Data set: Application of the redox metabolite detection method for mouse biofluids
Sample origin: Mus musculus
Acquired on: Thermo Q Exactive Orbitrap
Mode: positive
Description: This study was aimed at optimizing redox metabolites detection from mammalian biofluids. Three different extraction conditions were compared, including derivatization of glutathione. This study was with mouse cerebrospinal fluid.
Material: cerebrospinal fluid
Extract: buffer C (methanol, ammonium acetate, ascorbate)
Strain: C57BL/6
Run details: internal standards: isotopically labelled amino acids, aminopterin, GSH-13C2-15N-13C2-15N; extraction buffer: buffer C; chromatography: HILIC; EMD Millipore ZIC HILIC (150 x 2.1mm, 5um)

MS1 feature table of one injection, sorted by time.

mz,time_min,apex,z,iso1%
171.185,0.14,4.2e4,-,-
270.315,0.17,6.0e4,-,-
521.439,0.17,4.3e4,-,-
574.493,0.17,3.5e4,-,-
846.751,0.19,4.6e4,-,-
308.279,0.22,2.7e4,-,-
588.446,0.22,2.5e4,-,-
74.106,0.29,5.1e4,-,-
251.046,0.29,4.1e4,-,-
144.065,0.29,3.8e4,-,-
124.039,0.29,2.8e4,-,-
344.892,0.32,4.3e4,-,-
780.704,0.32,3.4e4,-,-
644.509,0.32,3.3e4,-,-
159.157,0.32,3.1e4,-,-
382.316,0.32,3.0e4,-,-
186.149,0.32,3.0e4,-,-
91.054,0.34,3.5e4,-,-
242.284,0.37,4.3e4,-,-
682.596,0.37,3.1e4,-,-
354.123,0.39,5.7e4,-,-
74.105,0.39,3.9e4,-,-
411.179,0.39,3.8e4,-,-
847.755,0.39,3.0e4,-,-
211.169,0.39,2.9e4,-,-
142.086,0.42,3.8e4,-,-
866.811,0.42,3.5e4,-,-
188.129,0.42,3.2e4,-,-
225.196,0.42,3.2e4,-,-
934.874,0.42,3.1e4,-,-
337.143,0.42,3.0e4,-,-
200.201,0.42,2.9e4,-,-
384.310,0.42,2.9e4,-,-
432.237,0.42,2.5e4,-,-
752.513,0.42,2.1e4,-,-
149.060,0.44,3.8e4,-,-
355.284,0.44,3.2e4,-,-
250.891,0.44,2.9e4,-,-
392.373,0.44,2.8e4,-,-
177.055,0.44,2.6e4,-,-
125.096,0.47,2.7e4,-,-
821.740,0.49,4.6e4,-,-
101.060,0.49,4.2e4,-,-
305.171,0.49,3.6e4,-,-
300.169,0.49,3.5e4,-,-
478.388,0.52,2.8e4,-,-
172.097,0.52,2.6e4,-,-
279.180,0.52,2.3e4,-,-
489.359,0.54,3.9e4,-,-
74.083,0.54,2.4e4,-,-
369.351,0.54,2.3e4,-,-
436.304,0.57,4.1e4,-,-
118.068,0.57,3.3e4,-,-
118.086,0.57,2.7e4,-,-
185.117,0.57,2.6e4,-,-
410.186,0.59,3.3e4,-,-
226.097,0.59,3.0e4,-,-
143.107,0.59,2.8e4,-,-
574.494,0.62,3.5e4,-,-
317.149,0.62,3.0e4,-,-
122.060,0.62,2.7e4,-,-
139.075,0.62,2.6e4,-,-
415.042,0.64,6.8e4,-,-
400.305,0.64,4.0e4,-,-
205.137,0.64,4.0e4,-,-
428.336,0.64,3.9e4,-,-
657.584,0.64,3.9e4,-,-
517.389,0.64,3.5e4,-,-
168.123,0.64,3.2e4,-,-
608.353,0.64,2.1e4,-,-
510.436,0.67,3.6e4,-,-
366.873,0.67,3.2e4,-,-
516.389,0.67,3.0e4,-,-
181.122,0.67,2.3e4,-,-
223.063,0.67,2.1e4,-,-
892.828,0.69,3.9e4,-,-
151.012,0.69,3.5e4,-,-
186.185,0.72,4.0e4,-,-
158.190,0.72,3.5e4,-,-
124.039,0.72,2.8e4,-,-
169.122,0.74,2.8e4,-,-
91.054,0.74,2.3e4,-,-
600.467,0.77,3.7e4,-,-
237.169,0.77,3.6e4,-,-
167.081,0.77,2.9e4,-,-
195.186,0.77,2.7e4,-,-
360.311,0.77,2.3e4,-,-
136.076,0.77,2.1e4,-,-
200.201,0.79,2.8e4,-,-
241.154,0.79,2.7e4,-,-
235.180,0.79,2.5e4,-,-
135.080,0.87,3.3e4,-,-
220.177,0.87,2.8e4,-,-
682.596,0.89,3.7e4,-,-
866.811,0.89,3.5e4,-,-
926.813,0.89,3.5e4,-,-
138.091,0.89,3.2e4,-,-
139.018,0.89,2.6e4,-,-
87.044,0.89,2.4e4,-,-
463.147,0.92,4.7e4,-,-
450.369,0.92,4.4e4,-,-
835.756,0.92,3.4e4,-,-
244.190,0.92,3.4e4,-,-
289.273,0.92,3.3e4,-,-
162.099,0.92,3.2e4,-,-
332.005,0.92,3.1e4,-,-
417.040,0.92,2.9e4,-,-
898.780,0.92,2.5e4,-,-
223.063,0.92,2.4e4,-,-
125.096,0.92,2.3e4,-,-
172.097,0.94,2.8e4,-,-
480.234,0.99,2.9e4,-,-
364.136,1.02,2.9e4,-,-
240.142,1.02,2.5e4,-,-
229.086,1.02,2.3e4,-,-
351.329,1.02,2.2e4,-,-
242.284,1.04,4.6e4,-,-
685.202,1.04,3.1e4,-,-
752.513,1.04,3.0e4,-,-
459.361,1.04,2.9e4,-,-
251.070,1.04,2.8e4,-,-
362.369,1.04,2.6e4,-,-
378.260,1.04,2.5e4,-,-
256.175,1.04,2.4e4,-,-
376.305,1.04,2.2e4,-,-
181.122,1.04,2.1e4,-,-
535.265,1.07,3.4e4,-,-
79.021,1.07,3.1e4,-,-
356.221,1.07,3.0e4,-,-
477.324,1.07,2.6e4,-,-
392.167,1.07,2.4e4,-,-
74.103,1.09,5.5e4,-,-
588.446,1.09,3.2e4,-,-
806.721,1.09,3.1e4,-,-
860.767,1.09,3.0e4,-,-
540.446,1.09,2.9e4,-,-
934.874,1.09,2.8e4,-,-
333.299,1.09,2.8e4,-,-
445.331,1.09,2.7e4,-,-
759.219,1.09,2.4e4,-,-
891.817,1.09,2.1e4,-,-
337.143,1.12,3.3e4,-,-
198.112,1.12,2.7e4,-,-
180.159,1.12,2.3e4,-,-
169.086,1.12,2.0e4,-,-
235.180,1.14,2.9e4,-,-
516.390,1.14,2.8e4,-,-
139.075,1.14,2.7e4,-,-
405.299,1.17,2.1e4,-,-
411.179,1.22,2.9e4,-,-
275.258,1.22,2.6e4,-,-
122.060,1.22,2.3e4,-,-
127.087,1.22,2.2e4,-,-
444.308,1.24,5.2e4,-,-
358.201,1.24,4.2e4,-,-
150.112,1.24,4.1e4,-,-
621.438,1.24,3.8e4,-,-
322.909,1.24,3.6e4,-,-
241.154,1.24,3.5e4,-,-
217.107,1.24,2.5e4,-,-
132.110,1.27,3.1e4,-,-
142.086,1.27,3.0e4,-,-
317.149,1.27,3.0e4,-,-
170.117,1.27,2.3e4,-,-
226.097,1.27,2.2e4,-,-
436.399,1.27,2.2e4,-,-
439.381,1.27,2.1e4,-,-
196.126,1.30,3.3e4,-,-
118.068,1.30,3.0e4,-,-
783.724,1.30,2.5e4,-,-
96.044,1.30,2.5e4,-,-
161.165,1.30,2.0e4,-,-
306.300,1.32,3.0e4,-,-
229.086,1.32,2.4e4,-,-
422.337,1.32,2.3e4,-,-
450.369,1.35,3.0e4,-,-
304.899,1.35,2.6e4,-,-
249.206,1.35,2.5e4,-,-
172.097,1.35,2.5e4,-,-
527.434,1.35,2.4e4,-,-
185.117,1.35,2.4e4,-,-
278.247,1.35,2.0e4,-,-
907.847,1.37,3.7e4,-,-
489.304,1.37,3.2e4,-,-
574.494,1.37,3.1e4,-,-
123.080,1.37,2.8e4,-,-
319.284,1.37,2.6e4,-,-
362.369,1.37,2.5e4,-,-
510.436,1.37,2.4e4,-,-
278.268,1.40,2.1e4,-,-
480.233,1.45,3.5e4,-,-
165.113,1.45,2.1e4,-,-
89.107,1.45,1.9e4,-,-
74.102,1.47,3.4e4,-,-
461.272,1.47,2.9e4,-,-
235.180,1.47,2.4e4,-,-
200.201,1.47,2.3e4,-,-
898.782,1.50,3.3e4,-,-
872.767,1.50,3.2e4,-,-
629.553,1.50,2.9e4,-,-
172.141,1.50,2.5e4,-,-
198.112,1.50,2.2e4,-,-
471.104,1.50,2.2e4,-,-
153.091,1.52,3.6e4,-,-
168.123,1.52,3.0e4,-,-
118.086,1.52,2.6e4,-,-
510.436,1.52,2.3e4,-,-
314.146,1.52,2.3e4,-,-
194.154,1.52,1.9e4,-,-
356.222,1.55,2.0e4,-,-
117.102,1.57,4.2e4,-,-
358.979,1.60,2.9e4,-,-
256.175,1.60,2.7e4,-,-
710.627,1.62,3.1e4,-,-
102.055,1.62,2.4e4,-,-
853.801,1.65,4.1e4,-,-
169.122,1.65,3.5e4,-,-
143.107,1.65,2.9e4,-,-
167.147,1.65,2.7e4,-,-
74.080,1.67,5.2e4,-,-
376.059,1.67,3.2e4,-,-
713.647,1.67,2.6e4,-,-
450.369,1.67,2.3e4,-,-
121.040,1.70,3.8e4,-,-
74.103,1.70,2.7e4,-,-
124.039,1.70,2.6e4,-,-
417.040,1.70,2.6e4,-,-
213.232,1.70,2.2e4,-,-
522.280,1.70,2.0e4,-,-
380.241,1.72,4.3e4,-,-
445.332,1.72,2.6e4,-,-
517.388,1.72,2.5e4,-,-
319.284,1.72,2.2e4,-,-
127.087,1.72,2.1e4,-,-
250.891,1.75,3.2e4,-,-
535.264,1.75,3.0e4,-,-
333.299,1.75,2.8e4,-,-
275.258,1.75,2.7e4,-,-
294.263,1.75,2.4e4,-,-
79.021,1.75,2.3e4,-,-
278.247,1.77,2.3e4,-,-
628.193,1.80,8.2e4,-,-
702.211,1.80,8.0e4,1,61
210.181,1.80,3.7e4,-,-
346.310,1.80,3.4e4,-,-
776.230,1.82,6.7e4,1,75
554.175,1.82,6.4e4,-,-
489.359,1.82,4.3e4,-,-
445.119,1.82,3.6e4,-,-
473.342,1.82,2.7e4,-,-
371.100,1.85,9.1e4,-,-
391.072,1.85,8.4e4,-,-
437.345,1.85,7.4e4,-,-
297.082,1.85,6.0e4,-,-
463.130,1.85,3.9e4,-,-
332.998,1.85,2.6e4,-,-
356.221,1.85,2.2e4,-,-
223.063,1.87,6.7e4,-,-
126.128,1.87,2.7e4,-,-
339.311,1.90,1.0e5,-,-
338.341,1.90,3.9e4,-,-
164.067,1.90,3.3e4,-,-
362.209,1.90,3.1e4,-,-
516.390,1.90,3.0e4,-,-
131.118,1.90,2.9e4,-,-
252.159,1.90,2.6e4,-,-
574.494,1.90,2.5e4,-,-
758.220,1.92,9.3e4,-,-
372.065,1.92,9.1e4,-,-
505.411,1.92,7.2e4,-,-
423.259,1.92,5.5e4,-,-
760.218,1.92,5.3e4,-,-
451.291,1.92,3.6e4,-,-
355.284,1.92,3.4e4,-,-
658.509,1.92,3.4e4,-,-
118.086,1.92,3.0e4,-,-
88.112,1.92,2.2e4,-,-
465.343,1.95,8.7e4,-,-
479.322,1.95,8.0e4,-,-
431.384,1.95,7.9e4,-,-
260.149,1.95,5.8e4,-,-
510.311,1.95,3.9e4,-,-
437.311,1.95,3.9e4,-,-
384.310,1.95,3.4e4,-,-
472.362,1.95,2.7e4,-,-
374.062,1.97,9.2e4,-,-
299.161,1.97,7.2e4,-,-
288.180,1.97,7.1e4,-,-
243.122,1.97,6.8e4,-,-
177.055,1.97,5.8e4,-,-
343.187,1.97,5.7e4,-,-
264.253,1.97,4.1e4,-,-
833.239,1.97,4.0e4,-,-
294.263,1.97,3.9e4,-,-
588.446,1.97,3.9e4,-,-
364.136,1.97,3.7e4,-,-
390.212,1.97,3.2e4,-,-
409.279,1.97,3.2e4,-,-
806.720,1.97,3.2e4,-,-
140.118,1.97,3.0e4,-,-
249.206,2.00,4.6e4,-,-
291.252,2.00,3.3e4,-,-
348.201,2.02,7.0e4,-,-
308.279,2.02,3.3e4,-,-
408.272,2.05,6.7e4,-,-
211.169,2.05,6.3e4,-,-
376.233,2.05,4.0e4,-,-
178.122,2.10,1.0e5,-,-
177.148,2.10,9.9e4,-,-
394.352,2.15,1.1e5,-,-
220.133,2.17,9.8e4,-,-
101.038,2.17,9.2e4,-,-
91.054,2.17,7.9e4,-,-
189.148,2.20,1.1e5,-,-
141.010,2.22,1.1e5,-,-
138.994,2.22,9.5e4,-,-
91.770,2.22,8.0e4,-,-
144.138,2.27,8.4e4,-,-
173.164,2.32,9.8e4,-,-
900.797,2.32,8.7e4,-,-
168.138,2.32,4.4e4,-,-
193.143,2.35,1.1e5,-,-
159.149,2.35,9.9e4,-,-
932.859,2.35,9.7e4,-,-
304.175,2.35,8.6e4,-,-
122.096,2.35,7.1e4,-,-
282.221,2.35,5.3e4,-,-
182.165,2.35,3.8e4,-,-
836.767,2.37,7.7e4,-,-
533.386,2.37,5.7e4,-,-
230.174,2.37,5.5e4,-,-
864.797,2.37,5.5e4,-,-
139.112,2.37,5.1e4,-,-
242.283,2.37,4.1e4,-,-
315.263,2.40,1.0e5,-,-
239.089,2.40,6.8e4,-,-
115.075,2.40,6.1e4,-,-
453.343,2.40,5.9e4,-,-
229.235,2.40,4.6e4,-,-
232.169,2.40,4.4e4,-,-
142.123,2.42,9.3e4,-,-
362.253,2.42,9.1e4,-,-
252.122,2.42,8.2e4,-,-
336.310,2.42,7.5e4,-,-
489.359,2.42,5.3e4,-,-
493.408,2.42,5.1e4,-,-
187.144,2.42,4.8e4,-,-
477.397,2.42,4.4e4,-,-
933.863,2.42,4.4e4,-,-
480.233,2.42,4.1e4,-,-
170.117,2.42,3.6e4,-,-
354.123,2.42,3.4e4,-,-
432.387,2.42,3.3e4,-,-
199.108,2.45,1.1e5,-,-
482.404,2.45,1.0e5,-,-
254.115,2.45,9.8e4,-,-
297.058,2.45,9.4e4,-,-
116.107,2.45,9.3e4,-,-
288.099,2.45,6.3e4,-,-
378.357,2.45,5.8e4,-,-
223.052,2.45,5.7e4,-,-
74.080,2.45,5.6e4,-,-
117.102,2.45,5.6e4,-,-
354.284,2.45,5.3e4,-,-
215.157,2.45,5.0e4,-,-
140.107,2.45,5.0e4,-,-
452.394,2.45,4.5e4,-,-
337.248,2.45,3.9e4,-,-
656.581,2.47,7.9e4,1,47
341.397,2.47,5.8e4,-,-
123.117,2.47,5.8e4,-,-
242.111,2.47,5.3e4,-,-
332.999,2.47,3.4e4,-,-
307.237,2.50,6.5e4,-,-
274.910,2.50,6.0e4,-,-
155.118,2.50,5.0e4,-,-
101.060,2.50,4.5e4,-,-
205.041,2.50,4.1e4,-,-
143.107,2.50,3.6e4,-,-
226.098,2.52,1.0e5,-,-
209.073,2.55,9.2e4,-,-
195.057,2.55,7.9e4,-,-
322.258,2.55,4.7e4,-,-
339.311,2.55,4.6e4,-,-
221.197,2.55,4.4e4,-,-
186.112,2.55,4.3e4,-,-
183.149,2.55,4.2e4,-,-
111.092,2.57,9.9e4,-,-
546.463,2.57,8.2e4,-,-
580.322,2.57,7.1e4,-,-
408.368,2.57,6.0e4,-,-
128.107,2.57,6.0e4,-,-
185.128,2.57,5.8e4,-,-
308.279,2.57,5.6e4,-,-
107.070,2.57,4.5e4,-,-
177.046,2.57,4.0e4,-,-
125.107,2.57,3.5e4,-,-
344.891,2.57,3.4e4,-,-
141.051,2.57,2.5e4,-,-
155.154,2.60,7.0e4,-,-
